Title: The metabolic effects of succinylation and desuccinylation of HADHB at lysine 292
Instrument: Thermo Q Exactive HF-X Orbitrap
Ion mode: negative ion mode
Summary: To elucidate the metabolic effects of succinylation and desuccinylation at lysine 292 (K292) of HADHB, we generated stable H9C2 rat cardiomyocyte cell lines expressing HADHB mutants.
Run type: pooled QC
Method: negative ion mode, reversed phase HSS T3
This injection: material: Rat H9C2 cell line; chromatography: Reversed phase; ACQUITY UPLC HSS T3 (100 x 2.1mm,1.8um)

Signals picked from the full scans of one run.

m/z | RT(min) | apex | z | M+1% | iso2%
323.2579 | 8.46 | 1.6e6 | 1 | 21 | -
341.2698 | 8.48 | 1.3e6 | - | - | -
307.2995 | 8.48 | 7.8e5 | - | - | -
427.2980 | 8.49 | 4.3e6 | 1 | 33 | -
351.2899 | 8.49 | 1.7e6 | - | - | -
393.3102 | 8.49 | 5.1e5 | - | - | -
157.0510 | 8.50 | 2.8e6 | 1 | 9 | -
120.0558 | 8.50 | 2.2e6 | - | - | -
394.2775 | 8.50 | 2.0e6 | - | - | -
92.0241 | 8.50 | 1.9e6 | - | - | -
132.0554 | 8.50 | 1.8e6 | - | - | -
124.0505 | 8.50 | 1.6e6 | - | - | -
205.0725 | 8.50 | 1.4e6 | - | - | -
134.0347 | 8.50 | 1.4e6 | - | - | -
627.5568 | 8.50 | 1.4e6 | 1 | 35 | -
159.0668 | 8.50 | 1.4e6 | - | - | -
91.0292 | 8.50 | 1.3e6 | - | - | -
109.0395 | 8.50 | 1.1e6 | - | - | -
107.0242 | 8.50 | 1.1e6 | - | - | -
158.0466 | 8.50 | 7.8e5 | - | - | -
93.0081 | 8.50 | 6.3e5 | - | - | -
396.2788 | 8.50 | 6.0e5 | - | - | -
108.0192 | 8.50 | 5.7e5 | - | - | -
133.0507 | 8.51 | 2.5e6 | - | - | -
147.0665 | 8.51 | 1.8e6 | - | - | -
118.0399 | 8.51 | 1.6e6 | - | - | -
121.0505 | 8.51 | 1.4e6 | - | - | -
122.0351 | 8.51 | 7.6e5 | - | - | -
386.2913 | 8.51 | 4.3e5 | - | - | -
382.2968 | 8.53 | 5.3e5 | - | - | -
421.3685 | 8.53 | 5.0e5 | - | - | -
297.2805 | 8.55 | 3.0e6 | 1 | 23 | -
341.3063 | 8.55 | 2.7e6 | - | - | -
182.9879 | 8.57 | 1.8e6 | - | - | -
141.0158 | 8.57 | 9.9e5 | - | - | -
233.1536 | 8.57 | 6.9e5 | - | - | -
250.1437 | 8.57 | 5.0e5 | - | - | -
425.2014 | 8.57 | 5.0e5 | - | - | -
137.0232 | 8.57 | 4.4e5 | - | - | -
91.0207 | 8.58 | 2.1e6 | - | - | -
183.0036 | 8.58 | 8.7e5 | - | - | -
311.2949 | 8.58 | 8.7e5 | 1 | 23 | -
299.2409 | 8.58 | 7.6e5 | - | - | -
795.1488 | 8.58 | 5.3e5 | 1 | 70 | -
703.5476 | 8.58 | 4.5e5 | - | - | -
257.1938 | 8.59 | 4.7e5 | - | - | -
144.9905 | 8.59 | 4.3e5 | - | - | -
301.0159 | 8.60 | 1.0e6 | - | - | -
367.3211 | 8.60 | 9.9e5 | - | - | -
325.3109 | 8.60 | 9.3e5 | - | - | -
481.2671 | 8.60 | 6.0e5 | - | - | -
339.2902 | 8.60 | 5.1e5 | - | - | -
689.1179 | 8.60 | 4.9e5 | 1 | 68 | -
186.0771 | 8.62 | 1.4e6 | - | - | -
406.2439 | 8.62 | 5.9e5 | - | - | -
770.4993 | 8.62 | 5.3e5 | - | - | -
187.0608 | 8.62 | 5.2e5 | - | - | -
343.2846 | 8.63 | 2.1e6 | - | - | -
446.3760 | 8.63 | 9.7e5 | - | - | -
790.5358 | 8.63 | 8.0e5 | - | - | -
156.9434 | 8.63 | 5.5e5 | - | - | -
328.2305 | 8.63 | 5.4e5 | - | - | -
98.9480 | 8.63 | 4.6e5 | - | - | -
103.0024 | 8.63 | 4.4e5 | - | - | -
119.0337 | 8.64 | 6.2e6 | - | - | -
84.0081 | 8.64 | 5.0e6 | - | - | -
383.1895 | 8.64 | 1.9e6 | - | - | -
90.0085 | 8.64 | 1.6e6 | - | - | -
133.0506 | 8.64 | 1.4e6 | - | - | -
135.0298 | 8.64 | 1.1e6 | - | - | -
108.0193 | 8.64 | 9.9e5 | - | - | -
111.0188 | 8.64 | 7.7e5 | - | - | -
384.2579 | 8.64 | 7.4e5 | - | - | -
791.4790 | 8.64 | 6.3e5 | - | - | -
327.2899 | 8.64 | 6.0e5 | - | - | -
429.3023 | 8.64 | 5.9e5 | - | - | -
602.4788 | 8.64 | 5.3e5 | - | - | -
557.4211 | 8.64 | 4.2e5 | - | - | -
134.8934 | 8.65 | 3.7e6 | - | - | -
136.8907 | 8.65 | 1.5e6 | - | - | -
135.8938 | 8.65 | 7.7e5 | - | - | -
479.3562 | 8.65 | 4.9e5 | - | - | -
297.2421 | 8.67 | 2.4e6 | 1 | 20 | -
795.1491 | 8.67 | 6.7e5 | - | - | -
326.2515 | 8.67 | 6.1e5 | - | - | -
475.2873 | 8.67 | 4.7e5 | - | - | -
625.5787 | 8.68 | 7.6e5 | - | - | -
240.0597 | 8.69 | 1.9e6 | - | - | -
309.2438 | 8.69 | 5.1e5 | - | - | -
431.1502 | 8.69 | 5.0e5 | - | - | -
356.2632 | 8.72 | 3.5e6 | - | - | -
720.4945 | 8.73 | 6.2e6 | 1 | 57 | -
821.5324 | 8.73 | 6.2e6 | 1 | 45 | 30
297.2800 | 8.73 | 5.1e6 | - | - | -
795.5214 | 8.73 | 5.0e6 | 1 | 49 | -
574.4958 | 8.73 | 4.5e6 | - | - | -
132.8669 | 8.73 | 4.2e6 | - | - | -
719.4870 | 8.73 | 4.2e6 | - | - | -
797.5390 | 8.73 | 3.8e6 | - | - | -
474.3596 | 8.73 | 3.8e6 | 1 | 28 | -
295.2627 | 8.73 | 3.6e6 | - | - | -
793.4988 | 8.73 | 3.6e6 | 1 | 60 | -
112.9361 | 8.73 | 3.5e6 | - | - | -
379.3207 | 8.73 | 3.3e6 | - | - | -
538.5190 | 8.73 | 3.3e6 | - | - | -
817.5022 | 8.73 | 3.0e6 | 1 | 59 | -
769.5005 | 8.73 | 2.7e6 | - | - | -
444.3139 | 8.73 | 2.5e6 | - | - | -
798.5285 | 8.73 | 2.5e6 | - | - | -
865.4990 | 8.73 | 2.3e6 | - | - | -
418.2972 | 8.73 | 2.2e6 | - | - | -
311.2956 | 8.73 | 2.0e6 | - | - | -
390.2674 | 8.73 | 2.0e6 | - | - | -
371.0644 | 8.73 | 2.0e6 | - | - | -
299.0266 | 8.73 | 2.0e6 | - | - | -
726.5430 | 8.73 | 1.8e6 | - | - | -
159.9381 | 8.73 | 1.7e6 | - | - | -
136.8615 | 8.73 | 1.6e6 | - | - | -
339.3258 | 8.73 | 1.6e6 | - | - | -
351.3270 | 8.73 | 1.5e6 | - | - | -
805.5031 | 8.73 | 1.5e6 | - | - | -
743.4840 | 8.73 | 1.4e6 | - | - | -
736.5265 | 8.73 | 1.4e6 | - | - | -
401.3269 | 8.73 | 1.3e6 | - | - | -
778.5753 | 8.73 | 1.3e6 | - | - | -
115.0025 | 8.73 | 7.6e5 | - | - | -
79.9563 | 8.73 | 6.9e5 | - | - | -
83.1696 | 8.73 | 6.9e5 | - | - | -
116.9713 | 8.74 | 6.2e6 | - | - | -
766.5422 | 8.74 | 4.1e6 | 1 | 39 | -
127.0003 | 8.74 | 4.1e6 | - | - | -
134.8639 | 8.74 | 3.5e6 | - | - | -
571.2873 | 8.74 | 3.4e6 | - | - | -
697.3590 | 8.74 | 2.9e6 | - | - | -
599.5448 | 8.74 | 2.2e6 | - | - | -
795.5104 | 8.74 | 1.9e6 | - | - | -
118.9682 | 8.74 | 1.8e6 | - | - | -
279.2316 | 8.74 | 1.6e6 | - | - | -
768.5516 | 8.74 | 1.3e6 | - | - | -
698.5152 | 8.74 | 7.6e5 | - | - | -
315.2548 | 8.74 | 5.5e5 | - | - | -
459.2262 | 8.76 | 4.0e6 | - | - | -
230.9790 | 8.76 | 3.9e6 | - | - | -
316.9774 | 8.76 | 3.6e6 | - | - | -
500.2756 | 8.76 | 3.3e6 | - | - | -
457.2253 | 8.76 | 3.0e6 | - | - | -
417.3211 | 8.76 | 2.6e6 | - | - | -
700.5324 | 8.76 | 2.4e6 | 1 | 62 | -
317.9759 | 8.76 | 2.4e6 | - | - | -
389.2890 | 8.76 | 1.9e6 | - | - | -
804.5817 | 8.76 | 1.9e6 | - | - | -
306.0766 | 8.76 | 1.6e6 | - | - | -
211.9284 | 8.76 | 1.5e6 | - | - | -
318.9735 | 8.76 | 1.5e6 | - | - | -
146.0447 | 8.76 | 1.4e6 | - | - | -
214.0472 | 8.76 | 1.3e6 | - | - | -
864.5705 | 8.76 | 1.3e6 | - | - | -
788.5344 | 8.76 | 1.2e6 | - | - | -
760.5179 | 8.76 | 9.0e5 | - | - | -
220.9956 | 8.76 | 8.6e5 | - | - | -
409.2725 | 8.76 | 7.8e5 | - | - | -
763.5911 | 8.77 | 6.0e6 | 1 | 21 | -
792.5703 | 8.77 | 5.7e6 | 1 | 42 | -
764.5371 | 8.77 | 3.2e6 | - | - | -
582.3744 | 8.77 | 3.0e6 | 1 | 40 | -
742.5391 | 8.77 | 2.7e6 | - | - | -
716.5242 | 8.77 | 2.6e6 | 1 | 56 | 16
700.5240 | 8.77 | 2.3e6 | 1 | 65 | -
744.5527 | 8.77 | 2.0e6 | - | - | -
212.9268 | 8.77 | 1.4e6 | - | - | -
297.1513 | 8.77 | 1.3e6 | - | - | -
151.0250 | 8.77 | 1.3e6 | - | - | -
293.1784 | 8.77 | 1.1e6 | - | - | -
806.4980 | 8.77 | 1.1e6 | - | - | -
789.5343 | 8.77 | 9.8e5 | - | - | -
508.3414 | 8.77 | 9.7e5 | - | - | -
740.5222 | 8.77 | 8.8e5 | - | - | -
207.9333 | 8.77 | 8.7e5 | - | - | -
303.2315 | 8.77 | 8.5e5 | - | - | -
763.5212 | 8.77 | 8.3e5 | - | - | -
733.5518 | 8.77 | 7.5e5 | - | - | -
892.6071 | 8.77 | 6.5e5 | - | - | -
84.6202 | 8.77 | 6.4e5 | - | - | -
271.2277 | 8.77 | 6.2e5 | - | - | -
844.6071 | 8.78 | 4.7e6 | 1 | 62 | -
269.2489 | 8.78 | 4.1e6 | 1 | 19 | -
776.5588 | 8.78 | 2.8e6 | - | - | -
436.2841 | 8.78 | 2.6e6 | - | - | -
868.6116 | 8.78 | 2.4e6 | - | - | -
243.0615 | 8.78 | 2.3e6 | - | - | -
789.6057 | 8.78 | 2.2e6 | - | - | -
840.5757 | 8.78 | 1.7e6 | 1 | 53 | -
804.5717 | 8.78 | 1.5e6 | - | - | -
240.9688 | 8.78 | 1.5e6 | - | - | -
847.6291 | 8.78 | 1.3e6 | - | - | -
461.3683 | 8.78 | 1.1e6 | - | - | -
759.5618 | 8.78 | 1.0e6 | - | - | -
496.2685 | 8.78 | 8.7e5 | - | - | -
832.6003 | 8.78 | 8.4e5 | - | - | -
380.3188 | 8.78 | 8.1e5 | - | - | -
